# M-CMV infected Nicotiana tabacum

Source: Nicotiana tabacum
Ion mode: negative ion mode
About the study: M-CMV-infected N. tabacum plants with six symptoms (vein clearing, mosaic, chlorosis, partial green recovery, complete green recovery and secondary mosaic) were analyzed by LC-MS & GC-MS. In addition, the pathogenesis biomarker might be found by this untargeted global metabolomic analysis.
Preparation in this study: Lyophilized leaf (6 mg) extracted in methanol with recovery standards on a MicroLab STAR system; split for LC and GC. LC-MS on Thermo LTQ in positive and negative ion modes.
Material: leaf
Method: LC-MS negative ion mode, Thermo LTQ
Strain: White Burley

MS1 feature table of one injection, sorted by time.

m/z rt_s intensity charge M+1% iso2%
215.1 258 2.4e3 - - -
847.5 258 1.1e3 - - -
264.5 258 1.1e3 - - -
541.3 258 2.4e3 1 28 -
450.3 258 1.2e3 - - -
440.9 258 9.8e2 - - -
619.5 259 2.5e3 - - -
484.9 259 2.3e3 - - -
399.2 259 1.2e3 - - -
451.3 259 1.1e3 - - -
192.1 259 9.0e2 - - -
845.6 259 8.7e2 - - -
631.2 259 8.1e2 - - -
824.4 259 8.0e2 - - -
967.1 259 7.6e2 - - -
618.5 259 3.0e3 - - -
807.5 259 1.7e3 1 59 -
395.2 259 1.3e3 - - -
770.7 259 1.3e3 - - -
375.1 259 8.2e2 - - -
258.3 259 8.2e2 - - -
967.6 259 7.4e2 - - -
272.8 260 1.6e3 - - -
280.6 260 1.3e3 - - -
695.4 260 7.9e2 - - -
350.7 260 1.2e3 - - -
501.3 260 9.8e2 - - -
196.1 260 7.7e2 - - -
383.0 261 3.5e3 - - -
264.3 261 1.3e3 - - -
110.1 261 9.7e2 - - -
303.2 261 9.5e2 - - -
632.5 261 8.5e2 - - -
931.2 261 7.4e2 - - -
660.4 261 4.6e3 1 45 -
111.1 261 3.0e3 - - -
662.4 261 1.8e3 - - -
270.3 261 9.9e2 - - -
470.9 261 9.4e2 - - -
367.0 261 8.3e2 - - -
257.1 262 2.6e3 - - -
567.0 262 1.7e3 - - -
258.9 262 1.3e3 - - -
445.6 262 9.3e2 - - -
391.1 262 8.5e2 - - -
687.5 262 3.1e3 1 50 -
236.5 262 2.0e3 - - -
334.6 262 1.3e3 - - -
445.3 262 9.8e2 - - -
652.3 262 8.5e2 - - -
273.0 262 1.1e3 - - -
761.5 262 9.7e2 1 47 -
370.7 262 9.1e2 - - -
531.2 263 1.4e3 1 48 -
609.4 263 1.3e3 - - -
415.3 263 1.1e3 - - -
357.0 263 1.1e3 - - -
536.6 263 1.0e3 - - -
817.6 263 9.9e2 - - -
610.4 263 8.9e2 - - -
557.5 263 8.6e2 - - -
386.9 263 7.7e2 - - -
348.4 263 7.4e2 - - -
371.2 263 4.4e3 - - -
399.3 263 3.0e3 - - -
649.3 263 2.9e3 - - -
349.3 263 1.8e3 - - -
691.4 263 8.6e2 - - -
579.3 263 7.8e2 1 51 -
509.3 263 7.4e2 - - -
409.1 264 1.3e3 - - -
685.3 264 1.2e3 - - -
705.6 264 9.2e2 - - -
356.3 264 8.7e2 - - -
684.6 264 7.4e2 - - -
413.0 264 4.9e3 - - -
365.1 264 3.3e3 - - -
535.1 264 1.7e3 - - -
681.6 264 1.4e3 - - -
731.3 264 1.1e3 1 56 -
350.5 264 1.1e3 - - -
495.1 264 9.2e2 - - -
497.3 264 8.6e2 - - -
703.6 264 8.2e2 - - -
747.4 264 7.9e2 - - -
351.3 265 5.2e3 - - -
367.1 265 1.7e3 - - -
518.6 265 1.3e3 - - -
457.0 265 1.3e3 1 32 -
414.4 265 1.3e3 - - -
640.6 265 1.0e3 - - -
426.4 265 9.5e2 - - -
643.5 265 8.0e2 - - -
671.6 265 4.4e3 1 38 16
435.3 265 2.1e3 - - -
669.5 265 1.6e3 - - -
670.6 265 1.1e3 - - -
276.3 265 8.0e2 - - -
401.2 266 5.2e3 1 30 -
618.5 266 1.9e3 - - -
